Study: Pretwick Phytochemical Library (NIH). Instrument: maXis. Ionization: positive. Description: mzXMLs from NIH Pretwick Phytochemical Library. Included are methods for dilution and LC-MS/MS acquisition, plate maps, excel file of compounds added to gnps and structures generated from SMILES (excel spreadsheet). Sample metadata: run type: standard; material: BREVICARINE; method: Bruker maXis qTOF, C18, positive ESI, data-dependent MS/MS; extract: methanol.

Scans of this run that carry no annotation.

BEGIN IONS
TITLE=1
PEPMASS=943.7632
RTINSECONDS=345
442.1544 100
882.1078 95
271.9886 91
245.0914 82
217.0681 75
435.1766 71
513.3645 71
524.7908 71
188.0313 66
457.1356 66
593.3695 64
696.3420 64
322.8997 62
204.9645 61
237.0788 61
736.7792 61
821.6248 61
205.1326 59
557.0310 59
649.0054 59
423.2034 57
393.0812 55
END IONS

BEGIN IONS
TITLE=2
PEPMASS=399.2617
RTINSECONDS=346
296.2954 100
297.2942 62
121.1072 44
299.2970 44
240.8537 38
107.9665 32
201.0090 32
118.9790 32
216.9039 31
380.3308 28
167.0614 26
218.9988 26
200.0592 25
269.1471 21
273.9748 21
314.1937 11
300.2688 9
239.2534 7
END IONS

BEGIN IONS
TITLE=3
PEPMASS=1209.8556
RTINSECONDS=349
289.1539 100
290.1523 57
233.0911 53
142.0952 17
177.0273 17
250.8990 17
425.1589 17
213.0522 16
307.1676 16
96.9216 15
272.7278 13
241.2432 13
841.5111 13
853.9929 13
291.1587 12
330.1753 11
289.1078 11
749.2734 11
766.4771 11
945.0635 11
748.0872 10
769.2621 10
END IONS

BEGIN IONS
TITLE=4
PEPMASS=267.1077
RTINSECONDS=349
98.9846 100
141.0181 11
142.8887 8
237.1402 7
156.9927 5
191.0784 5
END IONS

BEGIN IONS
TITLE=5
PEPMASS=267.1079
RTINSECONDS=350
98.9841 100
231.8435 17
265.1689 14
110.9775 14
222.1083 14
238.1404 13
END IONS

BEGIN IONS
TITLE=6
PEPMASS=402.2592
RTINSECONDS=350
283.2620 100
105.0010 15
286.9460 15
284.2639 14
336.0707 14
323.2290 13
227.1642 12
196.8323 12
198.9377 11
286.2789 11
400.3156 11
354.2235 10
274.1100 10
104.0873 8
192.9178 4
END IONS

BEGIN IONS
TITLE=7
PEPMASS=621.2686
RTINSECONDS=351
424.8183 100
260.7957 92
202.9834 90
442.9669 90
205.9773 78
128.9598 76
226.9543 74
320.0274 74
619.3918 74
353.1045 72
391.8592 72
333.9615 70
574.1268 70
357.1475 64
353.2728 62
595.3251 62
471.8088 60
521.1319 60
278.3007 58
353.0222 54
557.0735 52
481.2887 50
END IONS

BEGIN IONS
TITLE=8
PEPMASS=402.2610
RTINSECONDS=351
283.2616 100
284.2669 81
339.1460 24
283.2227 21
298.9150 19
149.0196 18
144.8868 18
212.0656 17
300.9210 17
94.9955 16
285.9657 16
359.7813 16
212.0221 15
257.9813 14
340.3308 14
101.0919 13
317.1499 13
359.2303 13
153.1020 13
286.2216 12
308.0156 12
345.1613 12
END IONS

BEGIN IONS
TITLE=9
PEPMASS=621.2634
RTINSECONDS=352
619.3768 100
366.1855 95
551.1097 87
404.9839 79
298.1104 68
135.0000 66
220.9323 66
371.1494 63
619.4263 63
133.9822 61
389.8367 61
125.0905 58
430.8820 52
526.4610 47
317.8805 45
493.1273 45
384.9207 40
260.9049 39
603.1883 34
605.5466 32
201.7744 24
550.8142 24
END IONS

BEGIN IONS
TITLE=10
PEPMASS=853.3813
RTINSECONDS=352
807.9810 100
643.7130 96
289.1246 73
267.0486 65
399.8258 63
465.8232 60
167.1026 56
535.0994 56
295.0428 53
685.1434 51
725.2695 51
379.9196 48
851.5399 47
324.9020 44
495.1535 44
243.1355 43
338.3365 43
572.4159 43
808.0150 43
403.0438 41
677.5588 41
461.1144 40
END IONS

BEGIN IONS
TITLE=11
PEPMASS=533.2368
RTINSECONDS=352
258.9636 100
310.8514 98
259.8740 95
476.3326 93
284.0472 88
287.2022 88
189.9685 83
290.1542 83
325.3793 79
452.9412 76
531.3676 64
344.9247 62
322.9534 59
361.8264 59
350.7485 57
289.9001 33
355.3968 12
505.4991 12
END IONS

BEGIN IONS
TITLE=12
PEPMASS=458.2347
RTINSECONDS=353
342.2683 100
158.1269 58
116.0793 54
230.1534 54
343.2633 53
147.1137 52
286.2004 50
231.1346 48
417.1497 48
286.1275 46
172.1336 44
373.1614 44
240.8755 42
230.1416 41
302.8507 41
128.9553 39
372.1664 39
173.1325 37
347.0312 36
399.1498 36
409.1522 35
174.0782 34
END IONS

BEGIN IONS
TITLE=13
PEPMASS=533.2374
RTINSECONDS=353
205.1214 100
135.0024 93
175.1338 93
268.2013 93
509.1528 93
220.1403 91
189.0344 89
292.8251 76
366.1095 76
239.9374 73
350.8791 73
207.1301 71
358.1525 69
416.2315 67
284.2688 64
372.1587 62
277.0836 51
304.1220 36
486.5907 33
293.2271 24
396.3475 11
END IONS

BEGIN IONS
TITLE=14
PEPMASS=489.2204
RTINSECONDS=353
250.1053 100
140.9588 95
281.1000 95
284.8496 77
256.1116 75
484.1879 73
233.0573 71
260.9340 71
456.2768 66
473.2539 66
351.2520 64
383.1557 64
164.9486 62
180.0028 61
180.8984 61
401.1606 61
303.9808 59
444.1490 59
487.3198 59
356.1440 57
359.0910 52
383.1230 52
END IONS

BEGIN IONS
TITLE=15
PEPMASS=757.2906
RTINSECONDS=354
331.1708 100
366.8909 80
200.9556 73
372.2204 73
178.1280 69
397.2398 69
685.3840 69
287.1621 67
276.9844 66
371.1575 64
537.3865 64
698.2719 64
133.0785 62
538.1336 62
294.1380 61
352.1816 61
372.1705 61
439.1595 59
746.1666 59
261.9639 58
158.9640 56
401.1407 56
END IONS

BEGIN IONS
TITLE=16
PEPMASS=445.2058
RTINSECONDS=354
158.9991 100
306.0074 98
183.0463 94
236.9903 87
375.2214 83
293.9469 81
324.1638 81
340.1330 81
215.1287 69
283.9470 58
402.1697 58
327.1952 56
373.2232 54
276.1437 52
420.1674 50
443.2270 40
262.9279 35
336.8741 25
END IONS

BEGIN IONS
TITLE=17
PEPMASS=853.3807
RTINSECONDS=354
260.0155 100
540.0467 93
226.9467 91
576.1414 91
712.7880 81
128.9531 78
183.1002 72
389.1812 72
675.0029 72
341.2057 70
306.8784 68
662.8961 68
683.6552 68
716.0275 68
518.0521 61
627.0388 61
308.9598 59
807.9998 59
371.1614 57
542.7928 56
809.0046 52
839.5312 52
END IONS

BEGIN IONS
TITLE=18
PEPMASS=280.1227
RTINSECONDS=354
224.1259 100
150.0897 77
176.0675 31
108.0825 29
111.0762 27
151.0895 27
225.1277 25
121.0066 25
95.0305 23
136.0312 23
195.0879 22
123.0424 21
206.1089 21
167.0822 20
226.1277 19
110.0925 19
164.1027 19
224.0793 17
251.1483 17
220.8911 15
152.0967 15
215.0615 15
END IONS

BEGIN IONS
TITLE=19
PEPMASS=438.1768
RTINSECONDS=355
371.1499 100
307.1469 59
213.1400 57
391.2491 55
316.2082 51
216.1516 49
357.1403 48
143.0864 45
211.1250 43
223.1240 37
369.1282 33
389.1655 32
371.9171 31
143.0673 30
325.2003 29
350.3576 29
435.2520 24
301.0974 13
229.8782 11
405.0725 5
END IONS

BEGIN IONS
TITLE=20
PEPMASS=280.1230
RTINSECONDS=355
224.1263 100
150.0895 67
195.0900 58
194.0793 29
196.0904 27
95.0886 23
120.1389 23
121.0963 21
108.0818 21
197.0949 20
108.9885 19
152.1051 19
149.0828 18
111.1034 18
120.0888 16
110.0945 16
149.0221 16
163.9889 16
123.0666 15
135.0648 15
225.1317 15
111.0803 15
END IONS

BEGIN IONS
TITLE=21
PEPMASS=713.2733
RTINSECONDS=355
684.0711 100
233.1910 98
373.1537 98
213.1133 95
366.2962 95
419.9225 89
250.1777 84
703.2501 84
170.0251 80
439.1509 78
674.3459 78
347.1573 76
709.2478 76
325.1642 75
423.1546 73
681.2319 71
221.0833 67
482.7176 67
612.6986 67
371.1649 65
411.1554 65
186.0853 64
END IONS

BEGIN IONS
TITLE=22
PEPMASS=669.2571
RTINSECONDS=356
407.1793 100
232.0982 77
539.8105 61
128.9530 60
155.0711 60
184.9792 60
215.0847 60
271.1529 60
419.2498 60
213.8722 57
227.1193 56
325.0924 54
113.0481 51
134.0882 51
336.7753 51
613.8963 50
663.1058 50
233.1302 49
476.0853 49
517.1099 49
199.0921 47
472.9855 47
END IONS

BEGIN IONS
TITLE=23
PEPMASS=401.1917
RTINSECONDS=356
283.2580 100
269.1375 37
250.0769 35
133.0991 29
284.2679 29
236.1606 28
145.1218 20
322.3102 20
322.2744 15
238.9181 12
END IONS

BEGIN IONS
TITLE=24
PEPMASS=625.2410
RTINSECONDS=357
475.2823 100
185.0794 95
315.1860 91
199.0904 84
419.2114 84
232.0891 80
316.1761 80
613.7385 80
371.1534 76
425.1466 76
553.1115 76
348.1555 75
408.1906 73
107.9686 71
539.2187 71
273.1290 69
171.0882 67
622.5125 67
155.0710 65
489.4661 65
620.0410 64
230.1134 62
END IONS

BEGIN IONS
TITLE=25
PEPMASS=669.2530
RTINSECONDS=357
214.1197 100
203.0827 96
294.9507 90
106.9474 88
189.0234 86
334.8569 82
625.7183 78
183.0974 75
489.2724 75
630.8165 75
518.8492 73
243.1236 71
149.1290 69
329.0191 69
375.2134 69
391.1268 69
438.2754 69
443.1638 69
435.2101 67
557.2850 67
200.0931 65
457.0806 65
END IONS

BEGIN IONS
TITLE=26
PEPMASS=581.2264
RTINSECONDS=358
306.0803 100
184.1111 93
315.1754 91
186.0934 86
115.0673 83
243.1213 83
496.3058 83
357.1513 69
419.1845 67
320.1450 66
508.2415 64
216.0987 62
429.1694 62
377.1473 60
183.1001 59
288.9251 53
401.8462 53
472.8686 53
516.0830 53
375.1956 52
484.0258 52
426.9253 50
END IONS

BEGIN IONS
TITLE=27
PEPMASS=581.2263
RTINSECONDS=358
171.0615 100
243.1181 80
287.1384 54
348.1705 54
455.3294 53
319.1523 50
232.0892 48
271.9299 48
549.3455 48
142.0550 47
156.9454 47
372.1511 44
375.2020 44
185.0822 43
439.7894 43
509.2742 43
303.1349 41
540.9349 41
383.1660 40
347.1675 39
155.0711 37
387.1225 37
END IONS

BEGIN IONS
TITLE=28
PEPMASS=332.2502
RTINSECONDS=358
112.9931 100
240.2665 69
245.0636 38
119.0843 35
220.8851 35
117.0699 33
241.2588 33
158.0994 32
215.1257 27
221.1544 18
226.9244 5
END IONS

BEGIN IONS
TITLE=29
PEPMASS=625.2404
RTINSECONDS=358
145.8156 100
154.1530 92
622.0400 92
214.1110 89
244.1267 83
467.8618 79
357.1515 77
373.1616 77
287.8403 75
565.5944 74
199.1034 72
371.1585 72
372.1550 72
622.4222 72
430.1514 70
273.1291 68
398.2955 64
385.9878 62
319.1666 60
375.1519 58
456.1367 58
551.2130 58
END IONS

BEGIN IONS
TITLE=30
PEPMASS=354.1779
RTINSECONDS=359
200.1326 100
154.1260 40
97.0471 37
123.0799 36
182.1173 36
136.1077 32
137.1150 32
158.0944 31
165.0966 30
171.0101 30
109.1028 28
183.1217 27
271.2018 27
352.3011 27
121.1007 27
173.8430 25
174.8179 20
END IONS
